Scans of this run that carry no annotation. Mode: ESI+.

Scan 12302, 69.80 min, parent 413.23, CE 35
#Ion m/z	relative abundance (%)
124.9752	10
137.0054	8
213.1326	5
241.1754	7
243.0749	4
251.2595	7
265.1932	15
279.0010	3
283.2041	5
289.2603	4
295.7057	16
297.0566	22
301.2716	11
309.9766	7
325.3248	84
338.0056	5
339.1531	7
339.8484	3
346.8427	7
351.6699	7
354.9805	5
366.0470	5
367.2474	4
369.4363	15
377.2596	4
395.3323	100

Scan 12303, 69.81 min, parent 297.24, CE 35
#Ion m/z	relative abundance (%)
96.8651	2
108.9096	3
138.8169	1
153.1084	9
156.8069	1
182.9473	1
196.8678	6
199.2458	2
208.9792	2
210.8899	1
220.8534	4
239.2393	8
241.0467	2
261.2438	7
270.0018	1
278.0844	3
279.2505	100

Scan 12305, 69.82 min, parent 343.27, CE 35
#Ion m/z	relative abundance (%)
211.0104	1
227.1907	1
240.2251	1
243.2588	2
249.2043	2
256.8538	1
269.2222	2
308.1291	2
324.6986	12
325.3733	100

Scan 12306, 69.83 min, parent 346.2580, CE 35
#Ion m/z	relative abundance (%)
137.1328	7
138.9881	1
151.0503	7
169.1337	2
174.2196	14
176.1568	7
183.0359	3
197.1028	10
199.0939	4
213.0894	19
223.1089	7
227.2415	23
235.2244	14
239.2485	6
241.0447	17
265.2714	7
271.0972	3
272.2264	2
275.3303	67
293.2068	54
297.3279	13
299.9326	11
310.3368	32
311.3494	20
315.1360	26
328.3035	100
329.2438	21

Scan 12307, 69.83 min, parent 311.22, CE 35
#Ion m/z	relative abundance (%)
98.9178	1
141.1649	3
153.0763	3
155.0084	1
162.8851	2
166.9415	1
171.0525	1
197.0463	1
219.2412	2
223.0579	2
228.9927	2
231.2299	2
239.2035	2
241.0650	2
251.3160	2
265.1137	3
269.1403	3
270.1343	3
275.1622	5
280.9876	2
293.2633	100
294.2816	1

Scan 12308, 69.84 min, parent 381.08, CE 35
#Ion m/z	relative abundance (%)
128.1624	2
139.0366	3
149.1056	6
182.2202	4
187.1223	4
196.1874	5
222.0891	5
245.1089	6
247.0405	3
253.0767	16
261.1116	2
263.8918	15
267.2992	5
277.3330	3
301.0373	15
303.3618	10
305.1913	2
309.1038	4
321.3362	12
323.2986	8
331.0582	2
334.9924	19
345.1395	20
345.8133	6
351.1657	6
352.1459	3
362.2896	31
363.2301	100

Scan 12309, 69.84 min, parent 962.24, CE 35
#Ion m/z	relative abundance (%)
507.8132	54
596.7824	18
779.3732	100
821.1930	17
831.6539	64

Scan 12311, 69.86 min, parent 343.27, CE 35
#Ion m/z	relative abundance (%)
211.2601	2
247.0074	2
249.2222	1
269.1895	3
307.3115	4
325.2628	100
325.9329	1

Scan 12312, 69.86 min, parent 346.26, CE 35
#Ion m/z	relative abundance (%)
110.8931	8
120.9809	15
168.8124	7
174.9827	7
188.9550	8
193.1448	14
207.0906	17
220.9814	13
223.0595	25
231.9686	8
235.2611	11
241.1039	21
249.1452	22
251.2948	19
252.9161	10
254.8030	11
257.0634	6
275.1795	73
279.0966	17
286.3156	26
290.0190	8
293.2370	36
297.3359	20
310.1299	9
311.1438	47
315.0907	26
327.8328	35
328.7205	100

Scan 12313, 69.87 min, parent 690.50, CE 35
#Ion m/z	relative abundance (%)
293.7380	68
422.2268	26
504.2199	20
507.9251	29
547.4877	60
568.6607	24
598.4441	16
600.4501	37
609.7418	55
618.4583	13
630.5754	20
633.3470	64
642.1097	100
644.5001	16
645.7769	65
654.3280	32
670.1708	89
671.4542	25
672.5637	54
681.6781	75

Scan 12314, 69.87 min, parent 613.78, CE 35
#Ion m/z	relative abundance (%)
241.2979	23
286.9996	38
385.0121	29
438.9441	27
455.2451	33
460.0396	24
460.6805	47
466.5065	50
476.3804	54
489.2933	61
491.4155	25
494.3038	30
500.2949	41
512.3445	28
522.4864	52
545.6287	33
550.4210	55
556.8764	33
558.9302	96
568.0222	34
574.1075	36
582.1793	62
585.9496	32
594.9092	24
595.5862	36
596.2787	100
604.4612	60
605.8210	62

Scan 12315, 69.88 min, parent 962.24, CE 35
#Ion m/z	relative abundance (%)
596.6477	24
680.7218	36
684.5632	39
719.9524	19
763.4861	9
851.4962	51
907.6945	66
943.4509	100

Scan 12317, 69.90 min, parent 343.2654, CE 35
#Ion m/z	relative abundance (%)
184.9341	1
307.1679	5
315.3797	2
325.3586	100

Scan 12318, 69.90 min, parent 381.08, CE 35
#Ion m/z	relative abundance (%)
171.1334	4
196.9083	14
222.0533	7
228.9407	11
235.9336	4
236.8601	2
238.9935	7
248.0751	8
251.2618	3
253.1262	6
263.1832	2
293.0105	27
294.2166	2
296.0307	5
297.6908	2
305.7145	4
317.2686	7
321.1127	3
323.3008	8
339.8519	8
342.9413	5
344.0568	19
349.0734	3
354.3614	4
362.4271	41
363.2846	100
364.1049	4

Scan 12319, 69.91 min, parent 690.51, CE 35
#Ion m/z	relative abundance (%)
195.1602	61
367.0602	38
405.4973	52
432.7032	46
521.8931	18
559.3653	42
563.9522	15
629.1208	16
629.7739	100
630.4822	27
634.7960	49
637.1994	66
647.6964	58
653.3281	50
654.4119	20
672.1442	94
672.7449	19

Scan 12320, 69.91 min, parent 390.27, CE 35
#Ion m/z	relative abundance (%)
149.0795	3
166.8829	1
183.0338	2
198.2416	1
240.7560	3
253.2565	2
257.2022	2
274.2822	2
283.0234	3
287.0896	3
288.1934	8
309.3332	7
316.2009	2
323.2703	2
327.1407	3
330.2942	3
338.9783	3
341.3065	97
353.9790	4
355.1582	100
359.1137	34
359.7698	2
363.2171	1
372.3452	8
373.0111	26
376.2256	4
380.8208	5

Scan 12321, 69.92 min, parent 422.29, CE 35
#Ion m/z	relative abundance (%)
158.8759	11
187.1454	25
205.1315	12
229.2507	15
243.2252	24
255.2172	25
257.3067	11
265.0768	25
273.0061	13
279.1335	30
283.1677	35
285.2984	15
297.2260	37
299.2919	19
311.1743	20
319.3931	14
337.3207	100
354.8669	25
364.2801	13
369.1968	51
376.3692	16
377.6723	20
386.3063	24
387.1341	41
391.0206	42
404.1496	29
405.1258	60
413.1425	27

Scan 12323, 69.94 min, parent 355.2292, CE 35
#Ion m/z	relative abundance (%)
159.1510	1
171.2016	3
245.1576	7
251.2724	1
256.2022	1
265.2774	2
269.3280	2
285.1628	1
289.1429	1
296.1695	1
297.1008	2
299.1046	2
311.0760	1
312.2643	2
315.1011	1
315.9003	4
321.2531	3
322.2201	3
339.2764	100
340.1915	4
346.0365	4

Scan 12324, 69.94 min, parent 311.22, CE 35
#Ion m/z	relative abundance (%)
137.1000	2
148.9799	2
168.9875	3
181.1062	3
184.8863	2
193.0724	1
195.0035	2
225.0206	3
226.9372	2
233.1969	3
236.9544	2
251.0286	1
253.2321	3
257.1937	2
267.1253	1
270.0295	1
275.2992	8
283.1225	3
293.2150	100
302.1426	3

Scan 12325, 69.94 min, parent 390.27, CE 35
#Ion m/z	relative abundance (%)
119.0878	1
148.9289	2
181.0282	3
211.1794	2
222.9865	3
227.8922	2
234.8391	1
237.2933	1
250.0510	1
253.1069	1
254.8947	1
255.9490	4
280.9766	2
295.2383	5
298.2737	1
299.1829	5
299.9480	8
309.2970	2
312.9496	4
323.0117	4
327.1305	3
341.3405	100
344.9770	2
355.1366	63
359.2291	22
363.7284	2
372.6759	24
373.3378	24

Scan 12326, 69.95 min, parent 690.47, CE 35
#Ion m/z	relative abundance (%)
187.1509	37
221.1825	36
320.0382	13
395.6829	10
412.3394	17
419.3521	12
438.9343	10
440.1328	46
467.0606	51
518.1031	36
524.1836	10
525.1440	13
581.5604	49
653.8795	40
655.2156	16
673.0334	100

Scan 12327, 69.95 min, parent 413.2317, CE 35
#Ion m/z	relative abundance (%)
211.7997	3
215.0531	3
226.8870	10
236.2899	3
239.0792	5
240.0651	4
255.0873	11
263.2386	4
269.1000	20
283.2552	8
285.2854	8
288.1300	4
291.1302	7
296.2711	7
297.0914	7
301.0930	11
313.1471	6
322.1120	6
325.3764	7
327.1750	6
337.7758	4
341.3133	8
367.4472	7
372.4028	4
377.3006	11
384.2403	4
395.3587	100
396.3412	3

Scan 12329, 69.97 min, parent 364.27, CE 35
#Ion m/z	relative abundance (%)
113.0199	7
114.9459	3
117.0761	4
124.9681	5
131.0613	9
146.8083	3
175.0712	5
181.2169	5
202.9508	8
218.0753	5
222.0061	2
240.9732	6
248.1362	3
251.9749	6
277.0027	6
285.7711	11
287.2092	14
292.7431	4
297.2954	4
303.2950	5
305.1158	100
311.2980	9
315.0931	9
318.1287	5
323.0884	13
328.9599	26
346.3762	57
347.2127	63

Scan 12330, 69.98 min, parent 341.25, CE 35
#Ion m/z	relative abundance (%)
110.9561	1
112.9707	1
120.8957	1
122.9388	2
135.1239	1
137.1543	2
146.9923	2
156.9944	2
160.9593	2
167.0924	1
191.1697	2
199.0356	1
211.1009	2
227.2444	2
231.1767	1
247.1237	2
295.0777	1
305.2338	7
323.2274	100

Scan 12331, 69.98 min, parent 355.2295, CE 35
#Ion m/z	relative abundance (%)
196.8776	1
215.1905	2
261.2906	3
280.9774	1
285.1317	1
293.2665	2
295.7548	2
301.3307	4
309.1562	2
313.3658	3
313.9807	17
319.3595	4
322.1230	1
327.2581	2
334.1140	3
337.2095	100
338.1761	2
346.1573	2

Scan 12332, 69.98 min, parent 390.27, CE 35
#Ion m/z	relative abundance (%)
139.0641	2
192.8774	4
199.0620	1
209.1825	8
229.1075	2
235.1542	3
237.0225	2
242.9385	2
263.1750	4
263.8846	1
271.3161	2
277.1171	1
285.1304	2
289.0128	3
318.1235	3
322.0399	2
323.3667	7
327.3995	6
329.1475	1
339.3982	4
340.2108	1
341.2721	100
344.8807	1
349.0882	5
355.0786	48
359.1324	22
372.4461	15
373.2096	17

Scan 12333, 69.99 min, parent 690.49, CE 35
#Ion m/z	relative abundance (%)
395.1352	13
426.3582	25
454.2857	72
493.1828	17
514.2647	56
523.8666	38
560.1207	48
561.2401	8
603.5869	29
617.6910	14
644.1812	100
654.1640	45
661.5245	71
672.1042	30
673.3650	30
681.9642	72
684.9198	22

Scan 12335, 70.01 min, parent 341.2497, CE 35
#Ion m/z	relative abundance (%)
149.1951	2
157.0527	1
161.0050	3
164.7919	1
169.1155	1
205.2259	1
210.9614	3
231.1362	2
234.9627	1
245.2018	3
247.2643	7
295.0234	3
297.0410	1
299.1378	2
305.2601	4
323.2736	100

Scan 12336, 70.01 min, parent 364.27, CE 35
#Ion m/z	relative abundance (%)
108.9452	3
122.8300	1
167.0193	4
172.9001	4
175.1600	4
184.8842	8
191.1021	9
193.2476	4
215.1004	8
221.1350	3
245.0975	2
277.2744	7
279.1513	7
287.2365	9
291.0354	7
305.2184	100
310.1003	5
311.1180	5
315.2061	15
320.3531	6
328.3707	20
329.0997	15
333.2003	6
346.1278	48
347.0634	80
355.2584	4

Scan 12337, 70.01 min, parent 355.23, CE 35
#Ion m/z	relative abundance (%)
122.8863	1
145.0967	1
146.9409	2
175.1387	1
226.9005	1
229.1864	1
239.1978	2
241.2185	1
243.2959	4
261.1502	3
291.2122	1
293.2984	1
297.2675	2
298.0267	1
299.1398	1
309.2941	1
311.0685	2
313.3433	11
313.9940	18
319.2638	5
327.2671	1
331.1135	4
337.3446	100
338.3956	3
345.8552	3

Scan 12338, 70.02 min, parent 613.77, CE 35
#Ion m/z	relative abundance (%)
227.2274	35
237.2621	65
269.3326	50
317.3525	58
330.8436	27
426.2273	45
433.2321	64
447.0321	75
482.2245	52
483.0682	34
484.1764	50
486.1911	37
506.9632	41
509.8859	71
510.5909	90
521.0298	23
526.2250	36
532.3500	42
534.1473	66
541.3306	23
549.2226	21
554.1284	100
568.3773	39
569.7659	61
572.5471	27
577.6246	77
595.1236	41
596.4380	85

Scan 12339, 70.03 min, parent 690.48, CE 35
#Ion m/z	relative abundance (%)
218.9235	28
235.2407	26
371.0511	20
495.3948	32
518.2443	12
567.5407	70
618.3145	46
628.2117	21
644.2696	17
650.9845	33
654.5074	17
672.2639	100
675.2535	50

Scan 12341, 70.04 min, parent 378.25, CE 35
#Ion m/z	relative abundance (%)
118.8554	12
135.1137	7
142.9908	5
150.8778	10
160.8240	6
173.1117	6
179.0047	7
188.9081	7
196.9897	12
205.1675	7
208.9377	7
216.7859	9
218.9601	8
234.9468	10
237.1115	7
246.9029	9
249.1218	6
277.2354	11
288.8648	10
292.8409	6
307.0335	6
324.0576	15
336.8717	14
341.7655	6
342.9772	42
349.9874	26
360.3906	93
361.1407	100

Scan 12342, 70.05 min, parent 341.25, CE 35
#Ion m/z	relative abundance (%)
109.0548	2
149.0061	1
165.0545	2
170.1241	2
175.0401	2
197.2125	1
205.0916	1
207.1672	2
210.7518	3
244.8055	1
254.2230	2
258.7719	1
269.1125	3
281.3085	1
295.2376	4
323.2573	100

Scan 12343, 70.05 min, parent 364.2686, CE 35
#Ion m/z	relative abundance (%)
105.1066	8
107.0377	5
122.9191	9
132.9605	9
137.0154	6
158.9987	7
183.1750	7
191.1272	7
203.0933	26
215.1005	9
234.2778	6
246.8896	11
274.9853	5
276.8690	7
279.1064	5
287.0378	11
297.2829	6
305.1755	100
305.7982	7
315.0489	7
322.0689	6
323.2085	8
328.2141	6
329.1315	11
332.7108	5
335.3615	6
347.3306	79
354.9471	13

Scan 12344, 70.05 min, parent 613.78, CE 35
#Ion m/z	relative abundance (%)
256.2694	24
293.1516	13
342.1456	20
343.3784	84
406.4059	50
427.4525	40
431.4435	28
451.2016	22
506.3664	80
545.1227	14
570.0758	46
572.8475	16
580.2416	18
588.2940	29
596.6807	100
598.0832	41
606.5446	60

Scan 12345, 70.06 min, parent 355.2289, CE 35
#Ion m/z	relative abundance (%)
160.9479	2
169.1755	2
189.1685	4
243.1851	3
251.3163	2
261.2912	4
269.3253	2
273.1578	2
277.1174	1
280.9511	2
287.9973	1
296.8739	2
313.7448	29
319.2272	3
325.2521	3
327.3015	2
331.7776	2
334.0973	2
337.2169	100
338.0176	2
340.6828	1
346.2155	3

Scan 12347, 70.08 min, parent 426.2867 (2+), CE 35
#Ion m/z	relative abundance (%)
121.2510	3
147.2056	3
161.1807	5
169.3242	7
171.0894	9
184.9002	4
213.8957	4
237.1837	4
262.9364	7
285.7404	6
326.3197	5
329.0612	4
349.8703	4
352.3477	8
354.1607	3
357.2350	6
360.4287	3
361.2974	12
377.1439	7
380.3708	9
382.1220	4
385.7472	4
391.0880	12
408.2189	100
409.2435	47
418.7230	8
491.0395	5
705.4142	5

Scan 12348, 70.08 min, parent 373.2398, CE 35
#Ion m/z	relative abundance (%)
143.0847	2
169.1511	6
172.9062	3
183.1187	3
210.2494	2
211.1273	2
222.8913	2
229.2187	2
246.0930	2
253.0981	3
257.0901	4
267.1917	3
271.3306	2
279.3093	12
281.2538	7
286.1682	10
317.2465	3
319.2700	2
323.8072	2
327.3262	11
328.3241	2
336.0646	3
337.3173	10
338.2436	13
340.9368	2
355.2078	100
356.1808	17
364.4380	6

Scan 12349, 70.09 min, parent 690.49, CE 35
#Ion m/z	relative abundance (%)
259.3044	58
327.3102	99
362.0284	97
462.5491	44
607.0692	26
654.3356	100

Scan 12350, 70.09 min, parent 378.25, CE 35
#Ion m/z	relative abundance (%)
123.1289	41
133.1610	11
150.9809	17
161.1682	13
165.1209	24
167.2116	17
180.9559	11
183.0973	45
217.0741	39
236.7654	6
271.1470	21
280.2437	14
287.9736	26
324.3398	13
328.9786	78
337.1220	40
343.1791	100
347.1813	21
351.4253	17
360.0641	96
360.9485	76

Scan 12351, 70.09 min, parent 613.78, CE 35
#Ion m/z	relative abundance (%)
219.1682	13
296.0618	19
301.3243	24
325.2007	66
326.1458	10
330.8717	32
355.2270	24
371.3044	15
384.9698	13
415.7610	35
432.8926	14
442.2682	82
471.6730	100
478.1635	51
482.3895	17
484.9568	19
492.4568	20
511.2155	8
514.7891	46
516.2699	20
551.3946	17
553.5894	35
566.9434	15
567.7864	74
577.2422	8
578.3532	36
594.6270	18
595.8231	42

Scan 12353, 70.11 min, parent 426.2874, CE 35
#Ion m/z	relative abundance (%)
149.1163	7
215.7779	27
266.1429	20
269.2594	7
269.9122	10
337.1441	32
352.2220	25
366.1211	9
391.1691	47
398.9240	49
408.6929	100
411.2925	17

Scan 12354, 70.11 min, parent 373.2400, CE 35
#Ion m/z	relative abundance (%)
116.9182	4
146.9333	6
170.9460	4
187.0853	5
193.0294	7
213.1888	7
229.0515	6
237.0131	6
240.0318	10
243.2294	4
252.1472	5
261.0711	5
265.0013	19
276.0294	7
279.3073	23
281.0321	10
283.0455	4
285.1334	12
309.2481	14
311.2874	7
313.0590	14
327.2270	4
329.3820	6
331.1252	9
337.3292	30
342.0251	6
354.7014	43
355.3518	100

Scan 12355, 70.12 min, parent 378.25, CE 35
#Ion m/z	relative abundance (%)
113.0312	14
121.0647	10
127.1100	8
135.1626	12
147.0257	12
149.0515	10
151.1764	7
160.9563	10
165.1481	16
185.1805	12
199.1217	34
207.1395	12
209.2215	7
215.0827	19
233.2693	10
237.1409	17
241.0045	7
280.9020	17
289.0528	16
317.8053	9
333.9794	9
343.2075	20
355.7181	10
356.9037	30
360.2021	100
361.1505	75
362.8291	9
368.7102	30

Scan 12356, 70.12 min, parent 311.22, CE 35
#Ion m/z	relative abundance (%)
123.0067	3
125.0219	3
126.9249	2
141.0625	1
148.9982	1
163.0215	3
167.1874	2
171.0847	3
197.0403	2
213.1646	2
220.9579	3
221.8837	1
223.2110	5
231.2405	2
235.0286	4
246.9742	1
251.2633	4
253.2466	5
261.1758	2
265.1565	3
275.2812	25
293.1540	100

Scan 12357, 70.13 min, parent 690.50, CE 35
#Ion m/z	relative abundance (%)
253.2671	10
300.2830	49
367.4298	18
536.2768	45
575.7292	26
578.8594	17
639.7380	94
644.3768	12
653.9885	53
656.1205	100

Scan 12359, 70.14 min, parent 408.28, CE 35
#Ion m/z	relative abundance (%)
151.0759	49
156.0323	19
170.8382	24
183.2140	65
233.1239	12
243.2099	47
253.0247	44
283.0316	62
341.3283	76
358.0137	42
358.8586	42
362.0338	44
364.0443	32
372.7671	100
376.4638	34
389.0559	12

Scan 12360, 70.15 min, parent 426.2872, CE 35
#Ion m/z	relative abundance (%)
130.8294	15
214.9780	17
338.3070	27
377.3370	46
385.2672	82
388.2095	31
408.2524	90
409.1555	32
416.7449	100

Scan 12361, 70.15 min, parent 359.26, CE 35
#Ion m/z	relative abundance (%)
110.9697	1
155.9717	1
167.0342	6
172.8526	1
174.0456	2
179.0906	2
187.0721	2
221.2459	1
247.2887	3
251.2042	15
255.1142	2
262.9708	3
265.2917	4
291.1269	1
298.0921	1
305.3359	3
310.0528	3
313.2375	4
315.1938	4
323.3683	5
327.9897	2
341.3134	100
342.1906	4
350.1130	5

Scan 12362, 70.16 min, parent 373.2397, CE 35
#Ion m/z	relative abundance (%)
219.0945	4
251.3023	18
279.2418	32
284.0573	8
314.9321	6
319.3296	16
327.2262	12
331.3030	4
337.2490	2
341.2737	2
342.3136	6
353.9825	10
355.2395	100

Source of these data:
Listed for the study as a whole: food metagenome, blank sample
Mass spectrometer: LTQ-FT (Thermo Fisher Scientific)
Sample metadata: food: Yogurt; organism: food metagenome
Dataset: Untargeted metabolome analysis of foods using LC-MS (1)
